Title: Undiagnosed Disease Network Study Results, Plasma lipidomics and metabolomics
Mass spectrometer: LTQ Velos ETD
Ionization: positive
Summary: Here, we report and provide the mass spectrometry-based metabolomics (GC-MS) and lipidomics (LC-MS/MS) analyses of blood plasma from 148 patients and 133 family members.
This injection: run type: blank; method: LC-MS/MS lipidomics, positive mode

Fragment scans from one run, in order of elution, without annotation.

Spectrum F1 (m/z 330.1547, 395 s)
+++ [above 50% of base peak]	207.128, 268.295
++ [10-50%]	145.123, 185.969, 269.276, 272.234, 313.292
+ [below 10%]	165.080, 182.961, 187.052, 255.141, 258.054, 302.876, 311.309

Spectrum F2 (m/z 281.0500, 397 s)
+++ [above 50% of base peak]	207.115, 263.104
++ [10-50%]	151.030, 206.133, 235.203
+ [below 10%]	95.095, 105.049, 135.125, 139.156, 150.014, 189.092, 204.865, 222.026, 245.228

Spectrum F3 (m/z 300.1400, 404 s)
+++ [above 50% of base peak]	240.120, 283.048
++ [10-50%]	109.914, 125.101, 199.006, 213.016, 246.104, 254.275, 265.132, 272.188, 282.173, 284.134
+ [below 10%]	189.153, 198.036

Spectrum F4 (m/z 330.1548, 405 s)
+++ [above 50% of base peak]	207.050, 268.191
++ [10-50%]	185.945, 269.200, 312.213, 313.168
+ [below 10%]	145.043, 169.053, 258.137, 270.195, 272.124, 295.090, 302.889, 311.218

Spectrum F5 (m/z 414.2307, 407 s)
+++ [above 50% of base peak]	285.164, 357.287, 395.417, 396.262, 397.223
++ [10-50%]	301.178, 302.212, 326.956, 354.187, 372.763, 374.069, 379.252, 387.699, 405.852

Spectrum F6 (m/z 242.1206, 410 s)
+++ [above 50% of base peak]	182.108, 224.101
++ [10-50%]	134.987, 171.184, 183.231, 199.999, 200.869, 207.115, 225.078
+ [below 10%]	110.029, 168.089, 181.167, 204.950, 225.871

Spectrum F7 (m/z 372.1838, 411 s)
+++ [above 50% of base peak]	356.024
++ [10-50%]	355.179, 372.179
+ [below 10%]	186.116, 312.202, 354.317

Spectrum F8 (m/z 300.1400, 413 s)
+++ [above 50% of base peak]	282.141, 283.146
++ [10-50%]	179.172, 212.100, 213.254, 240.000, 259.008, 265.182
+ [below 10%]	108.991, 177.102, 182.102, 252.823, 254.147, 284.075

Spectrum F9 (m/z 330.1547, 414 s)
+++ [above 50% of base peak]	207.118, 268.247
++ [10-50%]	145.028, 186.052, 269.283, 313.215
+ [below 10%]	165.074, 258.087, 267.266, 270.207, 272.266, 302.291, 311.255, 312.292

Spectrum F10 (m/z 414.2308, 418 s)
+++ [above 50% of base peak]	301.177, 395.328, 396.355, 397.162
++ [10-50%]	285.202, 357.150, 360.073, 372.854, 379.187
+ [below 10%]	354.138, 359.293, 378.278, 384.126, 405.797

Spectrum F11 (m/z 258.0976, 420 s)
+++ [above 50% of base peak]	199.082, 240.140, 241.257
++ [10-50%]	161.146, 165.173, 186.201, 190.144, 197.933, 216.097, 229.118
+ [below 10%]	213.207, 217.863, 229.986, 234.778

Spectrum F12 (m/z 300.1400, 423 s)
+++ [above 50% of base peak]	240.099, 282.250, 283.231
++ [10-50%]	114.091, 137.090, 168.199, 174.925, 222.941, 236.093, 240.919, 258.276, 265.211, 272.299, 284.198
